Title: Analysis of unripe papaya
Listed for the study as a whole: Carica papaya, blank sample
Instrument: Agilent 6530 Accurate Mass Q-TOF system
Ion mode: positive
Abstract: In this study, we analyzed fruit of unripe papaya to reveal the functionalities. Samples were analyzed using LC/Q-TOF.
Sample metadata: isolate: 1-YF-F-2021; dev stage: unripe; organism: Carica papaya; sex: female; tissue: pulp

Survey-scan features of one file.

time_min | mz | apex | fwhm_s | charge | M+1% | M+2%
30.76 | 373.060 | 2.5e3 | 22 | 1 | 29 | -
30.77 | 110.009 | 3.7e3 | 50 | - | - | -
30.77 | 361.043 | 1.7e3 | 5 | - | - | -
30.79 | 484.387 | 1.9e3 | 5 | - | - | -
30.79 | 226.215 | 2.3e3 | 7 | - | - | -
30.79 | 372.346 | 4.0e3 | 6 | - | - | -
30.79 | 127.026 | 2.1e3 | 3 | - | - | -
30.81 | 358.121 | 1.8e3 | 2 | - | - | -
30.81 | 397.336 | 2.8e3 | 6 | - | - | -
30.81 | 375.058 | 1.7e3 | 12 | - | - | -
30.82 | 379.305 | 1.6e3 | 4 | - | - | -
30.82 | 228.197 | 1.7e3 | 5 | - | - | -
30.84 | 279.230 | 3.0e3 | 7 | - | - | -
30.87 | 652.416 | 2.2e3 | 5 | - | - | -
30.90 | 335.276 | 3.6e3 | 7 | - | - | -
30.91 | 359.044 | 2.8e3 | 24 | 1 | 27 | -
30.93 | 291.251 | 4.9e3 | 6 | - | - | -
30.99 | 295.225 | 1.7e3 | 7 | - | - | -
31.01 | 261.108 | 2.3e3 | 14 | - | - | -
31.01 | 107.069 | 2.3e3 | 3 | - | - | -
31.01 | 264.251 | 2.8e3 | 6 | - | - | -
31.01 | 481.254 | 1.8e3 | 6 | - | - | -
31.01 | 247.225 | 5.1e3 | 7 | 1 | 23 | -
31.01 | 151.034 | 2.3e3 | 4 | - | - | -
31.01 | 171.148 | 2.3e3 | 48 | - | - | -
31.02 | 460.324 | 3.9e3 | 5 | - | - | -
31.03 | 465.282 | 2.2e3 | 5 | - | - | -
31.05 | 373.064 | 1.9e3 | 4 | - | - | -
31.05 | 107.070 | 1.7e3 | 12 | - | - | -
31.09 | 171.150 | 2.1e3 | 1 | - | - | -
31.10 | 435.296 | 4.3e3 | 1 | - | - | -
31.11 | 419.313 | 1.9e3 | 11 | - | - | -
31.12 | 435.291 | 5.6e3 | 5 | 1 | 30 | -
31.12 | 493.347 | 3.8e3 | 6 | 1 | 35 | -
31.12 | 457.275 | 2.6e3 | 5 | - | - | -
31.13 | 466.334 | 4.2e3 | 6 | 1 | 30 | -
31.13 | 373.060 | 1.9e3 | 3 | - | - | -
31.13 | 453.483 | 2.3e3 | 4 | - | - | -
31.13 | 127.024 | 1.6e3 | 10 | - | - | -
31.14 | 163.131 | 4.8e3 | 47 | - | - | -
31.14 | 473.248 | 2.4e3 | 5 | 1 | 29 | -
31.15 | 317.195 | 2.9e3 | 4 | - | - | -
31.17 | 171.152 | 2.0e3 | 3 | - | - | -
31.19 | 247.225 | 1.6e3 | 6 | - | - | -
31.20 | 235.167 | 2.8e3 | 6 | - | - | -
31.20 | 317.206 | 2.4e3 | 4 | 1 | 18 | -
31.21 | 361.042 | 1.8e3 | 22 | - | - | -
31.21 | 151.035 | 2.1e3 | 19 | - | - | -
31.21 | 249.187 | 1.8e3 | 6 | - | - | -
31.21 | 277.214 | 5.6e3 | 5 | - | - | -
31.21 | 638.436 | 1.9e3 | 7 | - | - | -
31.23 | 247.223 | 1.8e3 | 2 | - | - | -
31.23 | 373.059 | 2.5e3 | 6 | - | - | -
31.26 | 114.091 | 1.6e3 | 38 | - | - | -
31.26 | 330.264 | 2.0e3 | 6 | - | - | -
31.26 | 419.319 | 1.9e3 | 2 | - | - | -
31.27 | 311.164 | 3.6e3 | 3 | 1 | 27 | -
31.27 | 284.329 | 2.7e3 | 6 | - | - | -
31.28 | 171.150 | 1.8e3 | 3 | - | - | -
31.32 | 375.058 | 1.7e3 | 20 | - | - | -
31.36 | 330.262 | 2.7e3 | 5 | 1 | 32 | -
31.36 | 359.044 | 2.6e3 | 19 | - | - | -
31.36 | 172.098 | 1.7e3 | 10 | - | - | -
31.38 | 361.043 | 1.9e3 | 21 | - | - | -
31.38 | 453.329 | 2.9e3 | 2 | - | - | -
31.38 | 284.334 | 2.0e3 | 3 | - | - | -
31.43 | 284.328 | 1.8e3 | 4 | - | - | -
31.44 | 453.326 | 2.0e3 | 14 | - | - | -
31.45 | 720.443 | 2.5e3 | 7 | - | - | -
31.45 | 228.194 | 2.1e3 | 2 | - | - | -
31.46 | 277.216 | 3.8e3 | 2 | - | - | -
31.48 | 373.059 | 2.1e3 | 2 | 1 | 35 | -
31.48 | 460.324 | 2.9e3 | 5 | - | - | -
31.48 | 171.147 | 2.3e3 | 23 | - | - | -
31.48 | 326.267 | 2.3e3 | 5 | - | - | -
31.48 | 284.331 | 1.7e3 | 15 | - | - | -
31.49 | 419.313 | 2.4e3 | 14 | - | - | -
31.49 | 296.230 | 4.8e3 | 4 | - | - | -
31.50 | 277.218 | 4.5e3 | 3 | - | - | -
31.50 | 317.209 | 2.0e3 | 5 | - | - | -
31.50 | 151.035 | 1.8e3 | 29 | - | - | -
31.51 | 151.038 | 1.7e3 | 2 | - | - | -
31.51 | 330.268 | 4.1e3 | 2 | - | - | -
31.52 | 399.253 | 2.9e3 | 6 | - | - | -
31.53 | 228.196 | 2.0e3 | 8 | - | - | -
31.56 | 359.047 | 2.5e3 | 14 | - | - | -
31.58 | 524.372 | 2.7e3 | 7 | - | - | -
31.58 | 163.132 | 4.7e3 | 15 | - | - | -
31.58 | 391.284 | 1.6e3 | 14 | - | - | -
31.59 | 172.098 | 1.6e3 | 5 | - | - | -
31.59 | 375.058 | 1.6e3 | 11 | - | - | -
31.60 | 261.243 | 2.3e3 | 5 | - | - | -
31.61 | 298.181 | 5.4e3 | 7 | - | - | -
31.61 | 922.010 | 5.1e3 | 2 | 1 | 22 | -
31.62 | 121.051 | 3.3e3 | 1 | - | - | -
31.62 | 261.112 | 2.7e3 | 12 | - | - | -
31.62 | 171.149 | 2.0e3 | 10 | - | - | -
31.62 | 261.240 | 2.3e3 | 13 | - | - | -
31.65 | 375.062 | 1.9e3 | 4 | - | - | -
31.65 | 427.375 | 1.8e3 | 15 | - | - | -
31.65 | 344.281 | 2.1e3 | 10 | - | - | -
31.65 | 419.315 | 2.8e3 | 8 | - | - | -
31.65 | 361.044 | 1.8e3 | 5 | - | - | -
31.66 | 313.240 | 2.0e3 | 5 | - | - | -
31.67 | 298.275 | 1.8e3 | 1 | - | - | -
31.68 | 359.044 | 2.6e3 | 4 | - | - | -
31.70 | 59.056 | 1.6e3 | 12 | - | - | -
31.72 | 373.061 | 2.8e3 | 40 | - | - | -
31.73 | 293.173 | 2.5e3 | 5 | - | - | -
31.74 | 331.265 | 2.0e3 | 14 | - | - | -
31.75 | 261.108 | 2.8e3 | 10 | - | - | -
31.76 | 375.056 | 1.9e3 | 11 | - | - | -
31.77 | 452.318 | 4.2e3 | 22 | 1 | 31 | -
31.77 | 686.432 | 1.6e3 | 4 | - | - | -
31.78 | 172.097 | 1.9e3 | 10 | - | - | -
31.79 | 313.235 | 2.2e3 | 7 | - | - | -
31.80 | 361.042 | 2.0e3 | 30 | - | - | -
31.81 | 313.235 | 2.3e3 | 8 | - | - | -
31.84 | 298.271 | 1.7e3 | 4 | - | - | -
31.84 | 344.276 | 2.3e3 | 14 | - | - | -
31.84 | 461.329 | 1.6e3 | 8 | - | - | -
31.84 | 481.253 | 2.4e3 | 8 | 1 | 36 | -
31.85 | 261.111 | 2.2e3 | 1 | - | - | -
31.86 | 465.279 | 3.6e3 | 7 | - | - | -
31.86 | 460.323 | 5.3e3 | 6 | - | - | -
31.86 | 171.147 | 2.2e3 | 28 | - | - | -
31.86 | 425.286 | 2.1e3 | 7 | - | - | -
31.89 | 326.375 | 5.5e3 | 5 | 1 | 25 | -
31.92 | 344.155 | 2.2e3 | 8 | - | - | -
31.92 | 151.034 | 1.6e3 | 15 | - | - | -
31.95 | 228.195 | 2.2e3 | 25 | - | - | -
31.97 | 185.120 | 1.7e3 | 1 | - | - | -
31.99 | 427.364 | 1.7e3 | 2 | - | - | -
32.01 | 686.433 | 1.8e3 | 6 | 1 | 47 | -
32.02 | 353.208 | 2.3e3 | 6 | - | - | -
32.02 | 261.108 | 2.7e3 | 11 | - | - | -
32.04 | 373.086 | 3.7e3 | 1 | - | - | -
32.04 | 149.037 | 2.0e3 | 1 | - | - | -
32.04 | 130.158 | 1.7e3 | 44 | - | - | -
32.06 | 374.096 | 1.8e3 | 5 | - | - | -
32.06 | 375.065 | 1.7e3 | 3 | - | - | -
32.06 | 922.010 | 4.3e3 | 2 | - | - | -
32.06 | 121.051 | 1.6e3 | 3 | - | - | -
32.07 | 420.154 | 3.1e3 | 5 | - | - | -
32.07 | 355.080 | 2.4e3 | 5 | - | - | -
32.07 | 427.065 | 2.2e3 | 3 | 1 | 38 | -
32.08 | 391.109 | 3.2e3 | 6 | 1 | 37 | -
32.08 | 164.078 | 3.0e3 | 8 | - | - | -
32.08 | 149.041 | 2.9e3 | 2 | - | - | -
32.08 | 59.057 | 1.6e3 | 13 | - | - | -
32.08 | 390.113 | 5.0e3 | 4 | - | - | -
32.08 | 223.063 | 4.5e3 | 5 | - | - | -
32.08 | 298.082 | 4.0e3 | 5 | - | - | -
32.08 | 114.090 | 1.8e3 | 61 | - | - | -
32.08 | 421.155 | 1.7e3 | 5 | - | - | -
32.09 | 365.136 | 4.0e3 | 6 | 1 | 23 | -
32.09 | 261.109 | 2.3e3 | 6 | - | - | -
32.09 | 281.051 | 2.2e3 | 5 | - | - | -
32.09 | 375.069 | 1.6e3 | 2 | - | - | -
32.09 | 167.055 | 2.5e3 | 6 | - | - | -
32.09 | 361.187 | 1.9e3 | 5 | - | - | -
32.09 | 359.044 | 3.1e3 | 23 | - | - | -
32.09 | 381.109 | 2.0e3 | 5 | 1 | 30 | -
32.10 | 452.319 | 3.3e3 | 24 | - | - | -
32.10 | 419.316 | 2.7e3 | 4 | - | - | -
32.10 | 279.157 | 2.2e3 | 25 | - | - | -
32.11 | 375.197 | 1.8e3 | 7 | - | - | -
32.11 | 149.038 | 2.0e3 | 1 | - | - | -
32.13 | 171.145 | 1.6e3 | 2 | - | - | -
32.14 | 228.197 | 2.0e3 | 2 | - | - | -
32.16 | 228.193 | 2.0e3 | 2 | - | - | -
32.19 | 375.056 | 2.0e3 | 10 | - | - | -
32.20 | 373.066 | 2.0e3 | 2 | - | - | -
32.21 | 228.196 | 2.1e3 | 2 | - | - | -
32.22 | 279.227 | 1.8e3 | 4 | - | - | -
32.23 | 361.041 | 2.2e3 | 14 | - | - | -
32.25 | 427.374 | 1.6e3 | 4 | - | - | -
32.26 | 172.096 | 2.2e3 | 9 | - | - | -
32.26 | 431.387 | 1.9e3 | 5 | - | - | -
32.26 | 340.093 | 1.6e3 | 18 | - | - | -
32.26 | 59.057 | 1.6e3 | 6 | - | - | -
32.27 | 373.060 | 2.7e3 | 16 | 1 | 25 | -
32.27 | 383.203 | 2.2e3 | 6 | - | - | -
32.28 | 392.272 | 2.0e3 | 4 | - | - | -
32.28 | 361.219 | 4.5e3 | 5 | - | - | -
32.28 | 359.043 | 2.8e3 | 18 | - | - | -
32.28 | 130.053 | 1.6e3 | 4 | - | - | -
32.29 | 378.247 | 2.3e3 | 4 | 1 | 26 | -
32.31 | 228.196 | 2.6e3 | 5 | - | - | -
32.31 | 392.273 | 2.0e3 | 3 | - | - | -
32.32 | 172.097 | 2.3e3 | 8 | - | - | -
32.33 | 636.417 | 2.9e3 | 8 | 1 | 41 | -
32.35 | 522.244 | 5.2e3 | 5 | 1 | 32 | -
32.36 | 420.314 | 1.7e3 | 16 | - | - | -
32.39 | 261.108 | 3.1e3 | 21 | - | - | -
32.40 | 391.281 | 2.2e3 | 47 | - | - | -
32.40 | 375.057 | 1.9e3 | 11 | - | - | -
32.41 | 171.147 | 2.4e3 | 20 | - | - | -
32.42 | 427.368 | 1.8e3 | 6 | - | - | -
32.42 | 361.041 | 2.1e3 | 5 | - | - | -
